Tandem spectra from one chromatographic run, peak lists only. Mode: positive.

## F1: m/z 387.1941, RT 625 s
220.9621 279
283.1469 264
318.9881 353
341.1992 794
342.2002 529
371.2272 309
385.1920 323
385.2549 999
385.2925 264
385.3457 294

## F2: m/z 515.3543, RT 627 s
101.0967 107
138.0693 81
181.9548 65
212.0703 81
266.0214 84
274.2370 65
308.8124 78
346.0020 58
348.9416 91
351.1370 81
365.1733 55
373.7073 149
406.1820 88
411.2790 75
420.0091 62
455.9597 75
458.9814 78
465.3390 81
469.2280 71
469.2960 65
511.1126 55
512.3751 110
512.8116 78
515.3585 999

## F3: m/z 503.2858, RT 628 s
115.0779 40
135.0863 63
135.1172 42
269.8484 99
311.1851 83
316.2291 59
353.1828 49
369.2026 42
399.2482 83
417.1801 53
437.2445 42
457.2719 212
457.7251 75
500.5267 40
501.2942 42
501.3815 51
501.4337 63
503.2856 999

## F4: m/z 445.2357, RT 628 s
370.2111 31
399.2347 83
422.9911 38
436.2402 29
443.2639 71
443.3048 81
443.3282 147
445.2412 999

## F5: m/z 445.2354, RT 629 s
149.1384 184
184.0667 220
225.0486 163
261.1360 213
269.1744 234
341.1931 120
381.4498 220
399.2438 326
442.2507 170
443.3019 999

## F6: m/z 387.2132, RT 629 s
89.0601 211
255.0328 288
341.1970 999
372.2451 183
385.2211 451
385.2554 672
385.2921 644

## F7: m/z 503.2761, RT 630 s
168.0607 43
256.9121 41
399.2597 67
401.2501 37
415.1701 45
457.2784 161
485.3482 45
500.3307 43
500.3722 45
501.3458 75
503.2804 999

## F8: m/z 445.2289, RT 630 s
190.9762 216
269.3355 216
306.9477 153
338.0169 252
341.1973 207
351.2821 189
362.9441 252
399.2221 153
399.2477 252
443.0980 207
443.3000 999

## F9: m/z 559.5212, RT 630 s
87.0462 32
90.9777 18
181.1159 17
189.0676 14
189.1182 21
203.1235 17
204.1306 12
227.1718 14
250.1633 17
260.2118 16
262.2640 12
333.0899 13
350.2132 18
412.2748 12
425.0087 18
457.2213 12
457.2758 13
458.2339 10
471.3275 9
488.9860 14
489.9869 20
513.3402 14
515.3156 48
516.3183 14
517.9344 10
538.5255 11
551.9984 12
552.5174 9
556.3138 12
556.3607 27
557.3684 47
557.4035 40
557.7788 12
557.9896 10
559.5197 999

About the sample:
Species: Homo sapiens
MS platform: maXis
Study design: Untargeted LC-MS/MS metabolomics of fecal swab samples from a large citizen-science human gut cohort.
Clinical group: unhealthy (not otherwise specified)
Material: feces
Extract: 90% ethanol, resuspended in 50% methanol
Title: AmericanGut3K dataset
